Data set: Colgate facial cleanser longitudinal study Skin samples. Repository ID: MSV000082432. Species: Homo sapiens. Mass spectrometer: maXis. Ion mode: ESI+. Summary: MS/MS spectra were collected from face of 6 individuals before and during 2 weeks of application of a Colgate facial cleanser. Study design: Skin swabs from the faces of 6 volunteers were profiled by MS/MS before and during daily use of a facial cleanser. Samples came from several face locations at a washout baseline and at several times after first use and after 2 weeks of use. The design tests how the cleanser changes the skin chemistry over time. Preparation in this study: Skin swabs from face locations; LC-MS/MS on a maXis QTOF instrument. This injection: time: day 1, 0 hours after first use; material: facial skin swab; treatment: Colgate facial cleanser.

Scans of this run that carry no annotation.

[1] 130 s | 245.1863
85.0416/0.25,
118.9977/0.21,
187.1463/0.36,
200.1306/0.42,
200.1856/0.32,
201.0429/0.29,
209.1142/0.14,
211.0940/0.27,
212.1361/0.30,
226.2174/0.23,
229.1371/0.27,
245.1897/1.00

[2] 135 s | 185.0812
153.0520/0.30,
154.0664/0.16,
163.0877/0.16,
163.1142/0.25,
170.0533/0.17,
179.0868/0.04,
185.0837/1.00

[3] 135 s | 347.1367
125.0561/0.08,
154.0675/0.12,
159.0839/0.10,
162.0410/0.07,
172.1369/0.08,
185.0800/1.00,
186.0897/0.14,
200.1366/0.08,
215.1055/0.11,
247.1270/0.12,
265.1197/0.07,
275.1019/0.08,
345.1412/0.11,
345.2340/0.09

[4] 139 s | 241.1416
84.0448/0.08,
143.1204/0.10,
151.0750/0.10,
170.0108/0.06,
179.1012/0.12,
183.1735/0.09,
196.1271/0.05,
197.1301/0.13,
199.0052/0.09,
201.1816/0.06,
223.1958/0.06,
224.0604/0.09,
225.1457/0.08,
241.1414/1.00

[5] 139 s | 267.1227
91.0533/0.27,
99.0565/0.18,
123.0854/0.25,
153.0916/0.17,
169.1213/0.29,
181.0806/0.27,
181.1254/0.23,
187.0824/0.26,
191.1089/0.19,
209.0871/0.25,
228.2078/0.19,
249.1126/0.64,
250.2618/0.28,
267.1265/1.00

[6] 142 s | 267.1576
99.0814/0.16,
159.0762/0.13,
171.0822/0.21,
179.1044/0.11,
190.0958/0.18,
204.0779/0.14,
219.0949/0.11,
231.0996/0.12,
237.2155/0.10,
243.0731/0.16,
244.0419/0.12,
249.1100/1.00,
265.1258/0.28,
267.1545/1.00

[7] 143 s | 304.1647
133.0675/0.32,
159.0910/0.36,
188.0727/1.00,
189.0747/0.30,
195.0894/0.33,
223.0564/0.32,
223.1373/0.28,
229.2781/0.10,
243.1258/0.27,
259.0199/0.21,
265.1122/0.36,
287.1408/0.18,
287.1696/0.22,
302.1890/0.37

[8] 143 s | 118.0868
117.0548/0.17,
118.0865/1.00

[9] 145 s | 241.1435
97.0319/0.21,
101.0591/0.25,
123.1218/0.33,
132.1011/0.21,
155.1063/0.21,
177.0562/0.30,
181.1227/0.26,
183.1710/0.28,
185.1609/0.26,
205.1246/0.27,
205.1987/0.22,
223.2043/0.25,
225.0553/0.21,
241.1421/1.00

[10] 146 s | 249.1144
144.0568/0.13,
159.9954/0.15,
175.0889/0.13,
178.0073/0.16,
189.0928/0.08,
204.0858/0.19,
231.1066/0.10,
237.0273/0.09,
249.1123/1.00

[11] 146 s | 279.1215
86.0952/0.56,
120.0797/1.00,
121.0825/0.21,
127.1094/0.24,
147.0834/0.19,
165.9701/0.27,
176.9654/0.24,
189.1343/0.24,
203.1146/0.20,
234.9866/0.30,
268.0947/0.22,
277.1095/0.23,
277.2105/0.44,
279.1194/0.90

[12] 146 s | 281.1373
86.0976/0.64,
105.0427/0.50,
109.1030/0.77,
120.0692/0.49,
132.1012/0.47,
160.0951/0.76,
163.1480/0.72,
180.0664/0.69,
204.0762/0.52,
247.1721/0.65,
247.2411/0.54,
264.2359/0.54,
265.1396/1.00,
275.0930/0.64

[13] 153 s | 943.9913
215.1340/0.05,
291.0825/0.06,
478.2359/0.04,
483.1835/1.00,
484.1820/0.18,
943.9847/0.26

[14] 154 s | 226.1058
99.0430/0.17,
127.1094/0.16,
137.0547/0.05,
149.1417/0.20,
153.0930/0.21,
161.1000/0.13,
163.1069/0.22,
167.0688/0.08,
169.9798/0.05,
226.1034/1.00

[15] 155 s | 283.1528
99.0806/1.00,
103.0790/0.95,
111.0770/0.61,
125.0589/0.50,
165.1239/0.51,
202.1151/0.51,
219.2031/0.66,
226.1191/0.57,
227.0265/0.56,
261.2402/0.61,
263.1182/0.86,
265.1352/0.99,
265.1721/0.72,
265.2468/0.97

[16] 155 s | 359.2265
106.0410/0.33,
115.0751/0.35,
116.0727/0.34,
149.0648/0.35,
163.0716/1.00,
169.1191/0.35,
188.0751/0.46,
199.1450/0.27,
227.1046/0.27,
228.1328/0.57,
229.1156/0.62,
230.1285/0.30,
246.1418/0.35,
339.2250/0.31

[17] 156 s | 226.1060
111.1198/0.08,
128.0798/0.08,
149.1274/0.07,
151.1153/0.20,
170.0618/0.07,
171.1184/0.08,
177.0602/0.08,
189.1262/0.08,
191.1771/0.07,
201.1292/0.07,
207.1052/0.13,
207.1448/0.19,
209.1944/0.10,
226.1060/1.00

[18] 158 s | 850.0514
143.1067/0.06,
173.0886/0.07,
319.9380/0.10,
411.9494/0.06,
471.9608/0.09,
543.9737/0.05,
563.9603/0.06,
575.2179/0.05,
605.2172/0.06,
675.9810/0.08,
808.0033/1.00,
809.0032/0.25,
810.0109/0.09,
850.0493/0.32

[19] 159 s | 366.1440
175.0909/0.40,
183.0983/0.29,
209.0854/0.48,
228.1715/0.38,
234.1185/0.44,
246.1195/0.53,
289.1562/0.27,
297.0379/0.34,
307.1752/0.87,
323.0982/0.31,
347.1938/0.37,
350.2033/0.35,
364.1268/0.30,
366.1407/1.00

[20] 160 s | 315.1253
102.0876/0.20,
149.0616/0.90,
150.0627/0.18,
151.0376/0.19,
163.0798/0.28,
185.1311/0.35,
211.0762/0.57,
225.0924/0.32,
241.0974/0.32,
255.0995/0.20,
279.1411/1.00,
287.0407/0.18,
297.1541/0.39,
300.1363/0.19

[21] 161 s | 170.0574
127.0374/0.17,
170.0580/1.00

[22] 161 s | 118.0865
90.0483/0.04,
93.0383/0.15,
95.0292/0.13,
118.0886/1.00

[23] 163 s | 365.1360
153.0896/0.12,
182.0641/0.14,
207.0979/0.14,
225.0143/0.12,
225.1034/0.14,
235.1080/0.13,
249.1118/0.15,
253.1481/0.14,
267.1548/0.14,
275.1006/0.15,
303.1454/0.12,
333.1632/0.15,
361.2317/0.19,
365.1359/1.00

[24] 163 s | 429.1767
181.0919/0.19,
185.1619/0.21,
201.0908/0.42,
203.0996/0.18,
205.0799/0.21,
221.1169/0.18,
223.0915/0.18,
233.1169/0.87,
251.1278/1.00,
257.0802/0.18,
267.1192/0.21,
277.1843/0.20,
278.1111/0.22,
427.2443/0.19

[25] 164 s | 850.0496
236.9605/0.05,
357.9484/0.05,
373.1343/0.06,
431.9404/0.05,
475.0940/0.05,
505.1304/0.07,
543.9605/0.05,
549.1628/0.07,
563.9677/0.09,
605.2148/0.11,
675.9731/0.08,
808.0021/1.00,
809.0128/0.22,
850.0494/0.34

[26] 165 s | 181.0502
125.0610/0.17,
175.9851/0.16,
181.0530/1.00

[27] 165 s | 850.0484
163.0784/0.06,
236.9611/0.08,
357.9632/0.07,
445.0884/0.06,
505.1262/0.13,
519.1621/0.06,
563.9681/0.08,
575.2250/0.07,
576.2033/0.06,
583.9726/0.09,
675.9955/0.16,
808.0002/1.00,
809.0089/0.19,
850.0450/0.40

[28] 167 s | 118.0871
99.0565/0.11,
118.0894/1.00

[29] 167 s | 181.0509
93.0325/0.06,
123.0448/0.04,
146.8114/0.04,
181.0512/1.00

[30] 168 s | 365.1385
106.0488/0.79,
120.0878/0.77,
131.0456/0.74,
138.0541/0.68,
158.0556/0.94,
159.1066/0.79,
163.1108/0.96,
167.0747/0.78,
219.1475/1.00,
237.1411/0.80,
239.1243/0.87,
247.1460/0.83,
252.9512/0.68,
333.1325/0.91

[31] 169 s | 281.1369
107.0489/0.62,
110.0659/0.39,
123.0422/1.00,
165.0807/0.43,
167.0686/0.42,
179.0999/0.45,
181.0480/0.65,
192.0987/0.50,
195.1228/0.56,
219.2171/0.46,
229.1143/0.39,
237.0291/0.39,
265.1520/0.57,
276.0885/0.52

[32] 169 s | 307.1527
86.0994/0.18,
99.0813/0.13,
161.0533/0.22,
217.1240/0.12,
238.0199/0.12,
245.1978/0.16,
264.2057/0.13,
266.0365/0.12,
277.0671/0.20,
283.1109/0.13,
289.1328/0.14,
289.1999/0.20,
305.1391/0.24,
307.1553/1.00

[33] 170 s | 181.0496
180.0673/0.06,
181.0504/1.00,
181.0864/0.20

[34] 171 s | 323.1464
125.0597/0.15,
163.0729/0.13,
171.1165/0.15,
181.0539/0.17,
189.1248/0.12,
199.0525/0.23,
219.1172/0.12,
246.8059/0.11,
249.1115/0.14,
289.1411/0.12,
301.0780/0.11,
307.1461/0.17,
321.1762/0.19,
323.1459/1.00

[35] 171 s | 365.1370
127.0802/0.10,
167.0745/0.27,
173.1353/0.12,
187.0546/0.16,
196.1189/0.11,
201.1217/0.10,
202.1029/0.18,
216.0916/0.10,
241.1094/0.11,
286.1934/0.11,
330.1993/0.14,
347.2054/0.27,
349.1962/0.11,
365.1362/1.00

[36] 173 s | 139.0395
121.0283/0.62,
139.0396/1.00

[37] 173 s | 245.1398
86.0945/0.06,
93.0670/0.08,
125.0955/0.12,
131.0153/0.08,
141.0734/0.02,
166.0370/0.07,
185.0758/0.07,
189.1128/0.23,
207.1356/0.07,
226.1302/0.09,
227.1324/0.09,
245.1424/1.00

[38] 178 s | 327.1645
131.0497/0.30,
137.0605/0.17,
138.0657/0.18,
163.0750/0.23,
164.0811/0.29,
195.1038/0.22,
197.0714/0.18,
267.1563/0.21,
295.1382/1.00,
296.1472/0.30,
299.1054/0.21,
309.2266/0.18,
325.0958/0.19,
325.1647/0.17

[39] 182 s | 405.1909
120.0804/0.27,
123.0434/0.21,
125.0618/0.24,
158.0734/0.23,
161.0572/0.23,
167.0699/1.00,
168.0736/0.42,
237.0942/0.22,
251.1226/0.30,
274.1172/0.24,
323.1292/0.41,
333.1952/0.22,
355.1581/0.62,
387.1742/0.36

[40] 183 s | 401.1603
129.1024/0.21,
158.1151/0.41,
173.0596/0.21,
187.0757/0.31,
189.1348/0.21,
217.0874/1.00,
225.1484/0.21,
233.0615/0.22,
281.1099/0.23,
285.0663/0.34,
372.1060/0.24,
383.1469/0.77,
384.1404/0.21,
399.1450/0.21

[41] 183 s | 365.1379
120.0833/0.07,
133.0890/0.12,
151.1354/0.09,
268.1050/0.07,
305.2425/0.07,
306.1338/0.08,
307.1716/0.08,
319.1969/0.07,
325.3164/0.08,
339.1186/0.08,
349.1975/0.08,
363.1477/0.09,
363.1870/0.11,
365.1346/1.00

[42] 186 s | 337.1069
125.0963/0.04,
139.0467/0.03,
173.0957/0.04,
179.0760/0.03,
216.0841/0.04,
236.1163/0.03,
240.1338/0.04,
241.1457/0.04,
247.1247/0.03,
260.1965/0.03,
307.1774/0.04,
319.1576/0.03,
335.1865/0.04,
337.1051/1.00

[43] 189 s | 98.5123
98.0692/0.27,
98.5123/0.53,
98.9828/1.00

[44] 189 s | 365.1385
105.0724/0.09,
109.1045/0.08,
192.0847/0.08,
251.1247/0.16,
256.1569/0.08,
261.1063/0.08,
307.2113/0.12,
309.2236/0.10,
319.1679/0.08,
324.2129/0.08,
327.2274/0.12,
363.1697/0.22,
363.3170/0.09,
365.1378/1.00

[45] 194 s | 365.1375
99.0452/0.09,
131.0460/0.10,
137.0571/0.17,
220.0931/0.11,
221.1169/0.08,
265.0968/0.09,
265.1383/0.11,
295.1692/0.15,
327.1500/0.18,
328.1674/0.09,
328.2437/0.11,
363.1673/0.10,
363.2195/0.13,
365.1353/1.00

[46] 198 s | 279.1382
133.0653/0.12,
169.0980/0.07,
170.1047/0.08,
189.0128/0.08,
199.0759/0.13,
204.0879/0.07,
207.0659/0.08,
211.0780/0.18,
223.0689/0.15,
224.0799/0.19,
225.0892/0.25,
226.0945/0.09,
237.0746/0.11,
279.1410/1.00

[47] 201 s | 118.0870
118.0865/1.00,
118.1220/0.22

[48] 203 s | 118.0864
118.0854/1.00,
118.1284/0.20

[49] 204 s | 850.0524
205.0499/0.06,
245.9389/0.13,
299.9308/0.09,
337.1888/0.07,
379.1503/0.07,
431.9568/0.09,
523.9646/0.09,
563.9700/0.09,
675.9774/0.12,
677.9659/0.06,
807.9969/1.00,
809.0120/0.16,
810.0081/0.09,
850.0506/0.32

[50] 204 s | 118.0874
118.0854/1.00,
118.1225/0.33

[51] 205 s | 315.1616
95.0493/0.10,
107.0456/0.11,
121.0666/0.09,
149.0609/0.35,
199.0773/0.10,
205.0961/0.10,
211.0754/0.69,
213.0944/0.09,
225.0932/0.25,
241.0818/0.08,
257.1595/0.09,
279.1390/1.00,
280.1395/0.19,
297.1461/0.55

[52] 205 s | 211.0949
82.0744/0.29,
83.0820/0.23,
135.0806/0.31,
149.0635/0.54,
150.0597/0.25,
154.1247/0.27,
167.1097/0.24,
211.0922/1.00

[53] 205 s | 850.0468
131.0862/0.07,
183.0665/0.11,
245.9417/0.07,
319.9366/0.14,
388.9785/0.09,
523.9561/0.10,
543.9528/0.08,
583.9730/0.11,
643.7011/0.06,
664.2176/0.07,
675.9771/0.19,
807.9918/1.00,
809.0005/0.35,
850.0411/0.40

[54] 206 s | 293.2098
109.0673/0.91,
111.0428/0.35,
121.0684/0.42,
159.1190/0.45,
165.0891/0.57,
175.1514/0.38,
188.0340/0.57,
193.1600/1.00,
195.1096/0.39,
203.1175/0.35,
206.0835/0.34,
210.0961/0.40,
245.1982/0.34,
275.2044/0.81

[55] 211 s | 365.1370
127.0847/0.14,
155.0684/0.09,
181.0826/0.10,
195.0699/0.09,
209.0921/0.08,
237.1096/0.13,
251.1374/0.09,
265.1546/0.13,
274.1822/0.09,
279.0628/0.12,
285.1599/0.13,
349.2185/0.10,
363.1764/0.17,
365.1348/1.00

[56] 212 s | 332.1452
81.0678/0.29,
105.0656/0.27,
128.1096/0.26,
149.0604/1.00,
185.1425/0.29,
187.0797/0.23,
201.1105/0.24,
214.1372/0.29,
244.0658/0.23,
259.1581/0.20,
275.0562/0.23,
280.1052/0.19,
287.1366/0.24,
311.1776/0.22

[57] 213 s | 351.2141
179.0726/0.05,
179.1160/0.09,
229.0485/0.05,
237.1715/0.04,
245.1481/0.05,
251.9145/0.08,
289.2697/0.04,
317.2129/0.05,
333.1994/0.02,
334.2090/0.06,
349.1594/0.04,
349.2007/0.29,
351.2118/1.00

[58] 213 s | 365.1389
93.0656/0.12,
143.1107/0.12,
168.0733/0.20,
183.1052/0.15,
183.1301/0.15,
251.1315/0.12,
293.1494/0.17,
294.0835/0.19,
335.2081/0.16,
345.1630/0.13,
347.1826/0.13,
347.2255/0.12,
363.2015/0.17,
365.1346/1.00

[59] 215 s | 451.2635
103.0607/0.16,
125.0629/0.16,
172.1098/0.24,
207.1128/0.22,
209.1148/0.16,
251.1294/0.15,
258.0755/0.16,
358.1389/0.18,
377.1946/0.16,
405.2169/0.25,
448.3089/0.19,
449.2279/0.29,
449.2505/0.41,
451.2659/1.00

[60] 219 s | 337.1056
111.0424/0.04,
137.0610/0.05,
139.0434/0.04,
153.0917/0.05,
162.0910/0.04,
167.1047/0.05,
195.1035/0.04,
257.0123/0.05,
277.1459/0.04,
313.1650/0.04,
321.3092/0.04,
335.1880/0.20,
335.2264/0.08,
337.1082/1.00

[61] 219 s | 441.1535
95.0466/0.11,
97.0696/0.10,
167.0753/0.12,
193.0898/0.11,
253.1287/0.08,
267.1694/0.13,
291.2021/0.09,
321.1207/0.10,
372.2509/0.08,
391.2219/0.08,
407.2482/0.11,
411.2350/0.08,
439.2648/0.15,
441.1564/1.00

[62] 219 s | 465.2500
125.0582/0.28,
147.1155/0.25,
195.0975/0.20,
199.0920/0.25,
249.1122/0.25,
275.1566/0.30,
290.1003/0.32,
293.2083/0.22,
295.1446/0.47,
296.1567/0.21,
307.1524/0.34,
420.3013/0.23,
463.2794/0.41,
465.2449/1.00

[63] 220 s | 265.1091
94.0629/0.14,
107.0797/0.58,
114.0247/0.97,
168.0696/0.37,
173.0607/1.00,
190.0567/0.91,
217.0897/0.99,
221.0838/0.72,
225.0651/0.87,
225.1840/1.00,
229.1750/0.84,
249.1852/0.63,
263.1884/0.51

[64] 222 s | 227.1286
85.0598/0.16,
95.0476/0.16,
105.0293/0.10,
109.0668/0.18,
127.1079/0.11,
145.1042/0.14,
149.0587/0.12,
156.0752/0.10,
163.1134/0.44,
173.1305/0.14,
181.1282/0.16,
187.0765/0.14,
211.0984/0.12,
227.1296/1.00

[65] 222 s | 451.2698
122.0357/0.11,
149.1001/0.14,
165.0960/0.12,
176.1059/0.11,
228.0492/0.13,
240.1358/0.13,
274.1562/0.11,
299.1637/0.13,
336.1847/0.11,
417.2471/0.12,
435.2732/0.15,
449.2204/0.22,
449.2573/0.23,
451.2704/1.00

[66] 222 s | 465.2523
169.0889/0.44,
194.0875/0.42,
207.1044/0.52,
212.1306/0.44,
224.0980/0.44,
239.0870/0.52,
254.0983/0.47,
290.0822/0.54,
325.1660/1.00,
363.2357/0.42,
409.2150/0.61,
422.2897/0.59,
447.2449/0.62,
463.2365/0.63

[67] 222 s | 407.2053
93.0689/0.10,
151.1113/0.11,
169.1178/0.11,
195.1045/0.10,
233.1177/0.13,
251.1255/0.41,
252.1298/0.19,
312.1287/0.10,
321.2028/0.11,
361.1945/0.11,
373.2503/0.10,
391.2432/0.12,
405.2229/0.11,
407.2016/1.00

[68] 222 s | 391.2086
110.0772/0.34,
145.0655/0.24,
167.0299/0.34,
175.0775/0.16,
231.0822/0.23,
251.1113/0.26,
335.1417/0.23,
347.2086/0.20,
350.1617/0.20,
367.1492/0.24,
373.0042/0.19,
379.1736/0.24,
389.2490/1.00,
391.2141/0.54

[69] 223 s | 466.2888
139.0519/0.08,
167.0749/0.08,
167.1010/0.09,
183.0692/0.08,
208.1055/0.08,
214.1116/0.06,
218.1460/0.08,
239.1171/0.06,
263.1276/0.06,
420.2910/0.17,
432.3242/0.07,
463.2481/0.10,
464.2715/0.13,
466.2943/1.00

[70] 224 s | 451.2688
109.0635/0.12,
126.0636/0.09,
156.0737/0.09,
167.1125/0.09,
215.1374/0.09,
217.1605/0.09,
245.1375/0.12,
249.1573/0.10,
361.1620/0.14,
377.2002/0.09,
432.9671/0.10,
436.2859/0.10,
449.2361/0.19,
451.2629/1.00

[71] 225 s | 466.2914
86.0949/0.14,
99.0438/0.17,
125.0950/0.16,
138.0680/0.19,
149.0909/0.16,
181.0471/0.16,
209.1149/0.16,
282.0971/0.15,
307.1493/0.18,
309.1665/0.27,
366.2076/0.19,
391.2157/0.15,
404.3157/0.17,
466.2912/1.00

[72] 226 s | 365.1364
86.0983/0.19,
99.0805/0.21,
137.0956/0.25,
167.0757/0.29,
183.1057/0.20,
195.1039/0.24,
251.1262/0.28,
251.1866/0.21,
252.0710/0.20,
271.1243/0.21,
360.2124/0.21,
363.1764/0.26,
363.2151/0.37,
365.1413/1.00

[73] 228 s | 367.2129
99.0429/0.19,
165.0950/0.11,
182.9056/0.09,
189.1137/0.11,
221.0576/0.08,
267.1576/0.15,
278.1422/0.11,
294.1515/0.10,
307.1840/0.11,
333.2359/0.12,
351.2271/0.09,
365.1382/1.00,
365.1997/0.44,
365.2330/0.18

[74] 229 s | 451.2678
121.0398/0.16,
139.0772/0.12,
159.0898/0.13,
180.0795/0.18,
191.0984/0.16,
211.0976/0.20,
251.1283/0.31,
262.0907/0.12,
303.1845/0.13,
431.2262/0.13,
433.1501/0.18,
448.2605/0.12,
449.2545/0.37,
451.2679/1.00

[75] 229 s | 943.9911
126.0679/0.15,
207.1388/0.17,
233.1193/0.16,
235.1052/0.22,
256.0659/0.14,
265.0786/0.16,
345.1382/0.15,
435.1412/0.14,
543.2124/0.17,
545.2228/0.14,
615.2091/0.14,
619.3113/0.14,
913.3643/0.16,
943.9914/1.00

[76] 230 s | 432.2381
123.0511/0.38,
161.1013/0.31,
163.0795/0.43,
173.0802/0.51,
181.0825/0.37,
185.0804/0.34,
221.1089/0.33,
225.1083/0.35,
231.1127/0.52,
235.0888/0.33,
325.2465/0.35,
352.1436/0.34,
413.2975/0.58,
432.2417/1.00

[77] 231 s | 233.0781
95.0874/0.12,
99.0419/0.07,
157.1159/0.17,
169.1274/0.19,
209.0478/0.13,
233.0814/1.00

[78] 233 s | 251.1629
193.1201/0.06,
233.1557/0.05,
245.9638/0.04,
251.1642/1.00

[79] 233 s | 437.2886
113.0223/0.08,
139.0523/0.08,
167.0748/0.10,
169.0499/0.08,
189.0876/0.07,
217.1406/0.09,
229.0220/0.08,
251.0507/0.08,
259.0981/0.08,
281.0998/0.08,
435.1864/0.08,
435.2404/0.22,
435.2739/0.40,
437.2870/1.00

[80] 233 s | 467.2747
139.0528/0.34,
140.0531/0.15,
159.0605/0.12,
183.1104/0.12,
208.1025/0.12,
209.0638/0.11,
235.1280/0.12,
241.1415/0.12,
251.1239/0.13,
251.1631/0.26,
277.0934/0.15,
465.2127/0.12,
465.2521/0.33,
467.2692/1.00

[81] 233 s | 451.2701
157.0978/0.11,
191.0691/0.12,
210.1619/0.15,
225.1157/0.11,
249.1504/0.13,
251.1587/0.75,
265.1122/0.13,
297.1284/0.11,
309.1615/0.11,
393.2256/0.20,
395.2304/0.11,
432.2491/0.11,
449.2604/0.27,
451.2637/1.00

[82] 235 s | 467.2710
163.0777/0.09,
171.1000/0.07,
181.0179/0.07,
207.1041/0.07,
219.0885/0.07,
249.0531/0.08,
271.0992/0.07,
309.1552/0.07,
315.0843/0.08,
349.1586/0.07,
435.2177/0.07,
449.2778/0.08,
465.2498/0.31,
467.2745/1.00

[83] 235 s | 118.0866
115.6017/0.04,
118.0882/1.00

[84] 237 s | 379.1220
121.0721/0.27,
141.0914/0.25,
174.1299/0.24,
185.0705/0.24,
218.1530/0.23,
240.1239/0.21,
310.1747/0.30,
322.1209/0.23,
332.2145/0.22,
359.2401/0.44,
361.2129/0.21,
377.1911/0.33,
377.2738/0.26,
379.1253/1.00

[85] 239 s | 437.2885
153.0873/0.07,
182.0739/0.05,
189.1319/0.06,
224.1619/0.06,
227.0998/0.06,
237.0381/0.06,
257.1125/0.08,
285.1449/0.06,
345.2406/0.06,
349.1425/0.10,
375.2138/0.06,
380.2051/0.10,
435.2704/0.21,
437.2862/1.00

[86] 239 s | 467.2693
139.0515/0.27,
139.1182/0.16,
161.0610/0.16,
184.0785/0.17,
230.0721/0.17,
251.1252/0.21,
251.1711/0.21,
283.1556/0.18,
293.1447/0.16,
351.2155/0.21,
430.2384/0.19,
435.2575/0.18,
465.2493/0.62,
467.2631/1.00

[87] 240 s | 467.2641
125.0923/0.16,
135.0821/0.15,
147.1192/0.13,
178.0956/0.14,
215.0737/0.13,
251.1234/0.25,
269.1894/0.15,
389.8917/0.15,
407.1948/0.24,
449.2524/0.14,
450.2824/0.19,
465.2473/0.35,
465.2883/0.22,
467.2697/1.00

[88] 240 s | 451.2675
138.0670/0.13,
167.0669/0.11,
215.0220/0.11,
253.0578/0.11,
311.2245/0.11,
329.1357/0.12,
347.1790/0.10,
349.2112/0.10,
393.2263/0.23,
433.2602/0.11,
435.2668/0.10,
449.2038/0.13,
449.2571/0.46,
451.2693/1.00

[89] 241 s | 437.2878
105.0664/0.14,
156.0786/0.12,
167.0803/0.10,
183.0978/0.11,
184.0766/0.09,
189.1029/0.12,
209.0772/0.20,
264.1359/0.10,
282.0447/0.11,
301.1355/0.12,
331.1230/0.13,
365.8076/0.11,
435.2701/0.58,
437.2910/1.00

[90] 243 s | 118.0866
99.0440/0.08,
118.0862/1.00

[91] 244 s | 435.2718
179.0756/0.06,
191.1027/0.06,
209.0889/0.12,
245.1400/0.18,
251.1232/0.07,
257.0829/0.07,
267.1510/0.07,
335.1920/0.06,
339.2430/0.09,
364.2177/0.06,
419.2728/0.08,
426.1662/0.06,
433.2567/0.15,
435.2747/1.00
